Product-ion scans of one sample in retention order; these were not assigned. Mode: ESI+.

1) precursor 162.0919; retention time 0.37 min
mz: [74.032, 84.017, 85.000, 87.015, 98.033, 100.048, 101.032, 102.030, 102.065, 103.013, 103.069, 105.019, 116.046, 117.047, 125.047, 160.087, 160.111, 162.092]
intensity: [44, 54, 543, 68, 43, 37, 30, 43, 932, 703, 45, 34, 214, 68, 54, 110, 109, 999]

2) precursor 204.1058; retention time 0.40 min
mz: [72.017, 84.052, 85.000, 86.004, 86.031, 95.058, 96.017, 98.950, 114.031, 128.083, 142.064, 144.080, 145.027, 160.111, 170.097, 188.110, 204.105]
intensity: [20, 36, 999, 23, 26, 35, 43, 25, 45, 59, 26, 120, 40, 42, 112, 306, 61]

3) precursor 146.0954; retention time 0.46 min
mz: [57.039, 70.034, 81.028, 86.032, 86.068, 87.070, 90.026, 91.027, 98.035, 117.033, 128.026, 129.023, 146.096]
intensity: [74, 84, 72, 127, 999, 78, 186, 48, 67, 53, 208, 41, 229]

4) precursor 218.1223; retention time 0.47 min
mz: [72.052, 84.932, 85.000, 98.948, 99.016, 116.960, 117.048, 129.054, 130.981, 142.100, 144.078, 146.058, 152.052, 159.046, 166.102, 176.049, 202.107, 202.128]
intensity: [47, 52, 999, 207, 71, 61, 65, 49, 47, 202, 92, 60, 51, 74, 49, 79, 49, 203]

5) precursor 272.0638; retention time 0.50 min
mz: [68.019, 84.016, 84.999, 96.016, 114.030, 115.034, 136.039, 138.030, 142.028, 143.031, 163.042, 164.051, 171.056, 208.044, 209.075, 227.086]
intensity: [64, 251, 146, 107, 999, 71, 22, 24, 981, 41, 21, 24, 24, 37, 47, 42]

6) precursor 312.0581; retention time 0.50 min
mz: [70.035, 96.999, 116.044, 117.051, 124.014, 126.030, 142.026, 143.030, 146.062, 178.029, 184.010, 195.055, 209.075, 210.021, 213.108, 252.034, 267.084, 312.057]
intensity: [76, 30, 57, 27, 38, 65, 41, 30, 37, 34, 27, 42, 27, 155, 210, 30, 55, 999]

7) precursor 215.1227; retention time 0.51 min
mz: [70.034, 72.050, 85.000, 98.948, 99.018, 114.032, 116.045, 117.037, 122.036, 128.011, 131.069, 138.984, 142.026, 142.099, 151.018, 152.049, 170.098, 186.035]
intensity: [397, 253, 84, 107, 52, 80, 999, 58, 54, 61, 61, 56, 53, 51, 58, 58, 295, 78]

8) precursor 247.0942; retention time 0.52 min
mz: [84.015, 134.037, 146.038, 146.074, 159.047, 160.054, 162.034, 172.056, 173.064, 174.072, 175.074, 176.072, 184.057, 185.062, 204.085, 214.127, 232.081, 232.139]
intensity: [92, 39, 117, 35, 451, 88, 60, 142, 242, 999, 99, 40, 199, 62, 95, 38, 109, 173]

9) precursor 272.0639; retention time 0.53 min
mz: [68.018, 84.015, 84.052, 85.000, 96.017, 114.029, 115.033, 130.063, 142.027, 143.032, 162.034, 163.042, 164.049, 179.062, 208.044, 209.050, 209.076, 227.087]
intensity: [53, 363, 76, 331, 144, 999, 52, 148, 885, 70, 132, 102, 182, 50, 428, 64, 49, 60]

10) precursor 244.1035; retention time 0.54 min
mz: [126.031, 137.024, 138.032, 146.038, 152.049, 154.029, 155.036, 162.034, 163.042, 166.030, 167.037, 169.053, 176.051, 178.067, 180.046, 181.053, 182.062, 194.063]
intensity: [316, 337, 187, 351, 571, 299, 519, 587, 282, 913, 564, 197, 335, 199, 999, 192, 434, 447]

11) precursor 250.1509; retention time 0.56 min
mz: [97.001, 100.085, 130.098, 136.038, 144.042, 158.060, 160.052, 166.103, 170.098, 172.114, 174.070, 175.075, 176.072, 204.084, 214.127, 232.082, 232.139, 233.143]
intensity: [58, 47, 44, 118, 66, 67, 71, 58, 50, 69, 105, 123, 298, 149, 336, 125, 999, 93]

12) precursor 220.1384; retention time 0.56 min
mz: [85.000, 86.032, 88.084, 96.017, 100.050, 114.030, 128.046, 130.099, 132.043, 142.101, 146.059, 156.118, 174.129, 184.113, 186.036, 202.126, 203.129, 220.137]
intensity: [36, 65, 54, 46, 45, 139, 58, 46, 86, 140, 229, 81, 292, 160, 36, 999, 65, 88]

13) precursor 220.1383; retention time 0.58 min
mz: [84.015, 85.000, 86.032, 88.084, 100.049, 114.030, 114.103, 128.047, 130.099, 132.042, 142.101, 146.059, 156.116, 174.129, 184.115, 202.127, 203.130, 220.137]
intensity: [29, 32, 49, 39, 32, 109, 61, 53, 55, 111, 172, 421, 70, 210, 209, 999, 78, 96]

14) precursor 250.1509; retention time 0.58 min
mz: [97.002, 100.085, 116.044, 130.098, 136.039, 143.035, 158.060, 160.051, 170.096, 172.113, 174.069, 175.075, 176.072, 204.085, 214.127, 232.081, 232.139, 233.142]
intensity: [49, 31, 43, 42, 101, 35, 65, 48, 34, 49, 77, 123, 231, 84, 354, 72, 999, 138]

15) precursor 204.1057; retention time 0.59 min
mz: [68.019, 70.034, 84.015, 85.002, 96.017, 98.034, 98.070, 114.030, 115.034, 130.062, 142.027, 143.031, 146.060, 158.097, 168.119, 184.115, 186.131, 202.125]
intensity: [256, 65, 480, 54, 233, 49, 219, 999, 92, 125, 343, 46, 51, 444, 51, 39, 175, 65]

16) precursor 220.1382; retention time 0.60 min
mz: [72.014, 85.000, 86.032, 100.048, 114.030, 114.103, 128.047, 130.099, 132.043, 142.100, 146.059, 147.063, 156.117, 174.130, 184.115, 202.126, 203.129, 220.138]
intensity: [42, 36, 51, 23, 129, 29, 66, 46, 62, 151, 499, 23, 39, 103, 201, 999, 72, 42]

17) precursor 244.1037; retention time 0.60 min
mz: [126.031, 137.024, 146.038, 152.049, 154.028, 155.037, 159.048, 162.034, 163.042, 166.030, 167.037, 169.053, 174.072, 176.051, 178.067, 180.046, 182.062, 194.063]
intensity: [234, 291, 440, 537, 294, 539, 222, 532, 267, 870, 539, 224, 475, 403, 209, 999, 533, 484]

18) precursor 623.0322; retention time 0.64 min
mz: [289.930, 331.944, 351.951, 393.964, 413.971, 415.966, 455.982, 457.976, 475.988, 477.985, 478.981, 540.004, 541.006, 558.016, 623.032]
intensity: [42, 67, 69, 139, 97, 95, 135, 37, 164, 318, 35, 798, 95, 217, 999]

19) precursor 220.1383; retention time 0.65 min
mz: [86.031, 90.027, 97.997, 100.048, 114.030, 114.103, 124.051, 128.047, 130.099, 142.100, 146.059, 147.062, 156.116, 174.129, 184.115, 202.126, 203.128, 220.136]
intensity: [61, 48, 69, 62, 67, 82, 87, 94, 53, 229, 821, 60, 150, 273, 274, 999, 61, 83]

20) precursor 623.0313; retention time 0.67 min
mz: [289.930, 331.943, 333.937, 351.951, 393.964, 413.970, 415.966, 455.982, 457.981, 475.990, 477.984, 540.003, 541.006, 558.014, 623.031]
intensity: [49, 61, 37, 53, 133, 110, 88, 146, 40, 166, 278, 833, 97, 251, 999]

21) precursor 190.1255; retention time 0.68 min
mz: [60.013, 74.031, 84.017, 84.050, 98.034, 116.943, 126.102, 130.044, 130.098, 131.106, 145.988, 160.057, 172.112, 190.123]
intensity: [58, 509, 86, 71, 75, 49, 45, 54, 999, 50, 75, 52, 52, 110]

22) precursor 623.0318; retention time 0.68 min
mz: [289.932, 331.944, 351.951, 353.948, 393.964, 413.970, 415.967, 455.983, 457.978, 475.989, 477.987, 540.004, 541.003, 558.016, 623.032]
intensity: [43, 77, 61, 40, 145, 108, 98, 164, 57, 171, 327, 823, 79, 272, 999]

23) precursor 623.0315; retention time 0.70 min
mz: [125.968, 269.924, 289.930, 331.944, 333.942, 351.952, 353.948, 393.963, 413.972, 415.967, 455.984, 457.979, 475.990, 477.985, 540.004, 541.005, 558.015, 623.031]
intensity: [38, 42, 59, 107, 39, 74, 61, 184, 131, 119, 163, 65, 187, 327, 865, 83, 308, 999]

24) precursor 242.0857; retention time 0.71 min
mz: [105.044, 109.003, 124.017, 126.030, 136.017, 148.057, 152.052, 160.054, 161.037, 163.044, 164.047, 178.067, 179.071, 194.062, 195.096, 199.070, 224.076, 242.084]
intensity: [55, 55, 98, 53, 72, 68, 61, 51, 59, 145, 50, 999, 77, 59, 76, 183, 226, 64]

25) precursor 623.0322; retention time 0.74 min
mz: [289.932, 331.945, 351.952, 393.964, 413.972, 415.967, 455.981, 457.980, 475.990, 477.985, 540.004, 541.007, 558.015, 623.032]
intensity: [42, 72, 79, 180, 107, 123, 145, 57, 180, 336, 832, 99, 261, 999]

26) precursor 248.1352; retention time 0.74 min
mz: [72.013, 96.018, 114.030, 118.026, 130.099, 132.042, 142.101, 145.042, 146.060, 146.095, 172.057, 174.072, 174.092, 184.057, 188.109, 200.051, 202.127, 218.064]
intensity: [134, 159, 194, 603, 85, 383, 105, 93, 449, 104, 119, 125, 131, 111, 999, 369, 393, 164]

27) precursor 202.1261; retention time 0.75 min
mz: [70.035, 84.014, 84.051, 88.011, 98.032, 131.049, 132.040, 158.097, 158.133, 159.047, 160.054, 171.048, 174.071, 175.077, 184.056, 186.072, 186.129, 202.124]
intensity: [70, 69, 100, 161, 68, 105, 74, 96, 213, 647, 93, 233, 999, 147, 161, 479, 102, 86]

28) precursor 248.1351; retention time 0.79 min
mz: [72.013, 85.000, 86.032, 96.016, 114.030, 117.030, 118.025, 128.085, 132.042, 142.100, 146.059, 146.095, 172.055, 174.093, 188.110, 200.053, 202.126, 248.133]
intensity: [164, 101, 125, 109, 208, 143, 628, 150, 999, 135, 745, 114, 175, 840, 975, 182, 478, 128]

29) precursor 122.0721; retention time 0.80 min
mz: [77.009, 78.014, 79.025, 80.026, 95.021, 103.028, 104.032, 105.018, 105.043, 106.022, 106.046]
intensity: [509, 63, 386, 35, 275, 788, 112, 369, 999, 42, 152]

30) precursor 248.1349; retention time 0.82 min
mz: [72.013, 85.000, 96.018, 98.034, 100.087, 114.032, 118.025, 128.084, 132.042, 133.044, 142.100, 146.058, 172.057, 174.092, 188.109, 189.112, 200.053, 202.127]
intensity: [124, 110, 103, 104, 120, 177, 479, 155, 999, 126, 130, 638, 141, 757, 964, 110, 103, 414]

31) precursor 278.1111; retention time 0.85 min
mz: [84.052, 114.030, 116.046, 118.026, 130.063, 132.042, 144.080, 156.082, 160.040, 162.035, 172.077, 173.082, 174.092, 186.094, 214.093, 218.086, 232.102, 233.106]
intensity: [236, 74, 58, 182, 496, 102, 367, 94, 205, 81, 999, 68, 225, 140, 111, 115, 366, 98]

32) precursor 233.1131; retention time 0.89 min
mz: [85.001, 137.038, 147.022, 164.050, 165.054, 176.050, 185.053, 190.067, 204.084, 233.113]
intensity: [39, 33, 21, 999, 100, 23, 53, 71, 63, 819]

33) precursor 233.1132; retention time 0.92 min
mz: [119.024, 137.037, 160.054, 164.050, 165.052, 176.053, 185.053, 190.067, 202.067, 204.084, 205.082, 233.113]
intensity: [28, 37, 20, 999, 75, 24, 67, 118, 36, 116, 31, 746]

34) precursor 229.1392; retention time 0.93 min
mz: [69.039, 70.034, 86.068, 116.046, 131.024, 144.060, 157.053, 158.059, 158.967, 164.050, 167.041, 173.062, 176.049, 182.079, 185.051, 190.066, 204.079, 229.135]
intensity: [79, 418, 554, 999, 54, 74, 170, 52, 68, 551, 50, 53, 131, 65, 810, 109, 63, 96]

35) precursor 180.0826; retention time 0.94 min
mz: [77.009, 79.025, 95.021, 103.028, 105.019, 105.044, 106.047]
intensity: [107, 153, 41, 243, 79, 999, 79]

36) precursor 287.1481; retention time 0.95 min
mz: [84.052, 116.047, 144.080, 145.082, 158.040, 186.036]
intensity: [213, 25, 999, 66, 28, 106]

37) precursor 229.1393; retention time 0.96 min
mz: [69.039, 70.035, 72.046, 86.032, 86.067, 98.034, 116.046, 124.995, 139.063, 157.053, 164.052, 172.112, 181.114, 184.053, 185.052, 190.072, 229.140]
intensity: [44, 242, 37, 40, 407, 42, 999, 42, 48, 73, 185, 50, 39, 41, 734, 49, 84]

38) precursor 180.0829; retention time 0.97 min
mz: [77.009, 79.025, 95.022, 103.028, 105.019, 105.044, 106.047]
intensity: [66, 124, 50, 217, 72, 999, 61]

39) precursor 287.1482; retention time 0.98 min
mz: [71.020, 84.015, 84.052, 99.017, 100.022, 105.043, 114.029, 116.045, 142.027, 144.079, 145.084, 162.034, 186.037]
intensity: [24, 33, 282, 999, 88, 24, 124, 36, 44, 988, 26, 26, 82]

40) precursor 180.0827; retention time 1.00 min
mz: [77.009, 79.025, 95.021, 103.028, 105.018, 105.044, 106.048]
intensity: [83, 146, 47, 240, 78, 999, 61]

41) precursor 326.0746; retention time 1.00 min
mz: [84.998, 117.029, 157.025, 210.020, 211.023, 252.036, 308.066, 326.074]
intensity: [17, 138, 25, 792, 35, 54, 34, 999]

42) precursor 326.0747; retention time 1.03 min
mz: [84.999, 99.019, 117.030, 157.025, 164.010, 179.977, 181.993, 210.021, 211.030, 218.015, 236.028, 252.035, 298.081, 308.062, 326.074]
intensity: [29, 18, 148, 27, 15, 16, 21, 695, 17, 25, 14, 26, 14, 37, 999]

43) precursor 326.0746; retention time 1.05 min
mz: [70.035, 84.998, 105.045, 117.030, 132.028, 135.983, 151.982, 157.027, 178.027, 192.068, 200.006, 210.020, 211.024, 212.024, 228.028, 252.033, 308.067, 326.074]
intensity: [26, 21, 22, 168, 19, 20, 23, 52, 22, 23, 39, 783, 52, 34, 23, 62, 34, 999]

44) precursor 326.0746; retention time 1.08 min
mz: [84.999, 114.027, 117.030, 123.019, 129.053, 157.027, 192.064, 193.062, 197.065, 210.020, 211.021, 213.101, 228.029, 252.035, 308.060, 326.073]
intensity: [55, 62, 162, 44, 47, 51, 49, 56, 46, 538, 53, 63, 46, 87, 55, 999]

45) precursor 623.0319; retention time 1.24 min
mz: [287.933, 289.931, 331.946, 351.952, 353.947, 373.957, 393.964, 413.971, 415.967, 455.983, 457.979, 475.992, 477.986, 478.983, 540.004, 541.005, 558.015, 623.031]
intensity: [38, 42, 95, 62, 38, 37, 176, 127, 126, 169, 57, 148, 299, 39, 864, 75, 272, 999]

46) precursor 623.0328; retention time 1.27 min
mz: [269.924, 289.931, 291.929, 331.944, 351.951, 353.947, 373.956, 393.964, 413.970, 415.966, 455.984, 457.981, 475.989, 477.986, 540.005, 541.006, 558.014, 623.032]
intensity: [39, 62, 45, 102, 87, 40, 43, 196, 124, 117, 146, 51, 181, 361, 832, 86, 292, 999]

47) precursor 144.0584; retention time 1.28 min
mz: [77.009, 84.930, 89.010, 91.026, 98.071, 103.028, 103.983, 105.019, 115.029, 116.034, 117.040, 118.038, 126.023, 127.030, 128.026, 129.028, 142.042, 144.057]
intensity: [37, 44, 77, 238, 25, 57, 28, 43, 568, 136, 332, 32, 28, 159, 194, 54, 157, 999]

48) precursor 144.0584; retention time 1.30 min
mz: [65.008, 77.010, 89.011, 90.020, 91.026, 102.021, 103.027, 104.026, 105.017, 115.029, 116.035, 117.034, 118.038, 127.030, 128.026, 129.031, 142.043, 144.058]
intensity: [27, 21, 43, 62, 280, 17, 43, 26, 46, 707, 219, 370, 57, 144, 184, 71, 178, 999]

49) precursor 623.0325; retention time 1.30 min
mz: [289.932, 331.944, 351.951, 353.948, 393.964, 413.970, 415.966, 455.984, 457.978, 475.990, 477.985, 540.004, 541.008, 558.014, 623.032]
intensity: [40, 56, 62, 44, 164, 103, 116, 153, 55, 196, 307, 834, 82, 267, 999]

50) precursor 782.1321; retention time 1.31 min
mz: [144.058, 145.061, 160.113, 161.086, 622.029, 623.031]
intensity: [999, 98, 22, 189, 184, 29]

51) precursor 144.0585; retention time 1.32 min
mz: [77.009, 89.011, 90.017, 91.027, 92.030, 101.011, 103.027, 105.019, 115.029, 116.036, 117.034, 118.039, 127.030, 128.027, 129.034, 134.037, 142.042, 144.058]
intensity: [61, 51, 75, 311, 33, 26, 77, 48, 947, 241, 623, 72, 151, 153, 79, 28, 220, 999]

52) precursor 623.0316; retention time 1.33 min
mz: [289.930, 331.945, 351.952, 393.964, 413.971, 415.968, 455.982, 457.978, 475.988, 477.986, 540.003, 541.006, 558.016, 623.031]
intensity: [41, 60, 75, 183, 109, 108, 169, 40, 142, 298, 820, 80, 262, 999]

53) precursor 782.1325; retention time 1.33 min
mz: [144.059, 145.062, 160.112, 161.087, 162.090, 622.029, 623.031]
intensity: [999, 93, 24, 183, 24, 194, 28]

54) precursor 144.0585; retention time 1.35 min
mz: [77.009, 78.014, 89.009, 90.017, 91.027, 95.022, 103.027, 105.019, 115.029, 116.033, 117.035, 118.040, 126.024, 127.031, 128.027, 129.032, 142.042, 144.059]
intensity: [61, 21, 51, 51, 331, 28, 62, 45, 717, 185, 485, 62, 29, 134, 139, 40, 209, 999]

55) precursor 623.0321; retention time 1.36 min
mz: [289.932, 331.945, 351.953, 353.946, 393.963, 413.971, 415.967, 455.984, 457.980, 475.990, 477.987, 540.004, 541.008, 558.016, 623.032]
intensity: [40, 97, 71, 45, 155, 97, 119, 154, 61, 174, 343, 837, 101, 303, 999]

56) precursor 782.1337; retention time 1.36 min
mz: [143.051, 144.059, 145.062, 160.113, 161.087, 162.092, 622.028, 623.029]
intensity: [23, 999, 147, 43, 215, 21, 207, 23]

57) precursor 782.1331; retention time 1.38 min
mz: [144.059, 145.062, 160.111, 161.087, 162.089, 622.031, 623.028]
intensity: [999, 102, 50, 173, 23, 168, 23]

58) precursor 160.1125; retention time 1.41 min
mz: [91.027, 115.029, 117.043, 118.041, 127.030, 128.027, 142.046, 143.050, 144.058, 145.045, 155.038]
intensity: [59, 219, 170, 32, 25, 60, 23, 361, 999, 59, 134]

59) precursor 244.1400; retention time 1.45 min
mz: [85.001, 131.026, 144.057, 158.040, 162.036, 164.016, 171.073, 172.075, 184.044, 186.034, 199.069, 200.072]
intensity: [130, 48, 20, 57, 24, 43, 66, 34, 34, 27, 999, 153]

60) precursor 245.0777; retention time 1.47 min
mz: [84.999, 131.026, 158.040, 162.033, 171.071, 199.069, 200.072, 204.047, 245.077]
intensity: [23, 29, 31, 28, 74, 999, 121, 27, 147]

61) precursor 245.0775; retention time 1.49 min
mz: [85.000, 134.038, 158.039, 162.033, 171.072, 184.046, 199.069, 200.072, 204.049, 245.077]
intensity: [38, 22, 27, 32, 76, 26, 999, 110, 21, 106]

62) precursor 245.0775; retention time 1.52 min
mz: [85.000, 131.025, 158.038, 162.034, 171.071, 185.060, 199.069, 200.073, 204.048, 245.076]
intensity: [101, 27, 23, 37, 99, 21, 999, 122, 26, 119]

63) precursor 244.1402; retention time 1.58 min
mz: [84.933, 84.999, 91.033, 96.052, 98.950, 144.081, 158.042, 162.034, 171.072, 184.043, 184.997, 185.066, 198.064, 199.069, 200.074, 201.049, 227.059]
intensity: [30, 241, 32, 35, 29, 31, 67, 44, 132, 54, 31, 68, 51, 999, 197, 28, 28]

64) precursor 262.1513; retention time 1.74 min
mz: [72.014, 97.002, 114.031, 117.027, 118.024, 120.056, 132.042, 133.047, 142.103, 144.059, 146.061, 160.076, 170.098, 174.058, 188.110, 189.114, 216.144, 226.129]
intensity: [68, 72, 165, 118, 481, 61, 116, 55, 65, 87, 171, 176, 83, 67, 999, 171, 249, 90]

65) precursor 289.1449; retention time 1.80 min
mz: [69.002, 84.052, 98.036, 144.059, 144.079, 146.038, 156.062, 160.054, 161.056, 172.056, 173.061, 184.056, 185.060, 212.090, 216.122, 226.105, 229.060, 272.116]
intensity: [52, 71, 53, 145, 999, 153, 89, 329, 79, 166, 58, 648, 129, 104, 163, 51, 105, 82]

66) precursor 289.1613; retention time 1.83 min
mz: [84.052, 144.081, 145.084, 146.040, 160.056, 172.056, 173.064, 174.073, 180.997, 184.057, 185.063, 186.069, 200.091, 212.091, 216.121, 229.063, 230.067, 272.115]
intensity: [261, 999, 134, 77, 127, 164, 64, 85, 45, 313, 93, 88, 42, 59, 60, 56, 44, 45]

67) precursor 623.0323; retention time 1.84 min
mz: [269.924, 289.931, 331.944, 351.950, 353.948, 373.955, 393.964, 413.970, 415.967, 455.983, 457.978, 475.990, 477.986, 540.005, 541.010, 558.015, 623.032]
intensity: [37, 68, 118, 97, 38, 40, 161, 107, 112, 145, 54, 214, 331, 798, 80, 327, 999]

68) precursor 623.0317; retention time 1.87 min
mz: [125.967, 269.926, 289.931, 331.942, 351.951, 352.935, 353.946, 393.963, 413.970, 415.966, 455.982, 457.981, 475.990, 477.985, 540.004, 541.007, 558.015, 623.032]
intensity: [53, 49, 63, 87, 84, 39, 40, 207, 117, 105, 192, 63, 222, 337, 948, 129, 307, 999]

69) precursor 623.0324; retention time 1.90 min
mz: [289.931, 290.916, 331.944, 351.953, 353.946, 393.966, 413.971, 415.966, 455.983, 457.979, 475.991, 477.985, 478.987, 540.005, 541.007, 558.015, 623.032]
intensity: [40, 38, 69, 63, 40, 159, 109, 122, 146, 42, 165, 306, 39, 788, 95, 244, 999]

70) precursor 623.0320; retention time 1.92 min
mz: [289.932, 331.945, 351.951, 393.965, 395.959, 413.972, 415.965, 455.982, 457.978, 475.988, 477.986, 540.004, 541.005, 558.014, 623.032]
intensity: [61, 103, 49, 164, 39, 109, 98, 162, 52, 188, 284, 874, 106, 287, 999]

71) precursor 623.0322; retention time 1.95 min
mz: [289.932, 331.945, 351.951, 393.964, 395.961, 413.970, 415.966, 455.983, 457.976, 475.989, 477.987, 540.004, 541.008, 558.014, 623.031]
intensity: [43, 75, 49, 165, 37, 101, 102, 142, 38, 160, 268, 826, 90, 236, 999]

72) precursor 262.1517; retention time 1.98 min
mz: [72.014, 85.001, 86.031, 104.046, 114.028, 114.101, 117.030, 118.026, 132.042, 133.044, 142.100, 146.058, 160.076, 188.110, 189.114, 202.128, 216.144, 262.150]
intensity: [40, 68, 118, 47, 43, 58, 187, 103, 942, 40, 133, 49, 746, 999, 122, 53, 198, 79]

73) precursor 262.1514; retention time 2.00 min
mz: [84.999, 86.033, 99.018, 102.029, 114.029, 117.031, 118.026, 128.047, 130.063, 132.042, 142.029, 142.100, 160.076, 170.097, 184.114, 188.110, 189.112, 216.143]
intensity: [77, 71, 51, 82, 50, 210, 60, 43, 35, 968, 37, 94, 544, 41, 43, 999, 52, 136]

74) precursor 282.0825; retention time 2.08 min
mz: [105.043, 112.015, 117.028, 130.043, 166.027, 167.025, 208.041, 237.112, 282.084]
intensity: [121, 91, 121, 53, 999, 56, 94, 60, 676]

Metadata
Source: Bjerkandera adusta
Mass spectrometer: impact HD
Setting: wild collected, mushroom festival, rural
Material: mushroom fruiting body tissue
Extract: methanol
Data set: Mount Pisgah Mushrooms 2019 Samples
Tags: Mushrooms, Mount Pisgah
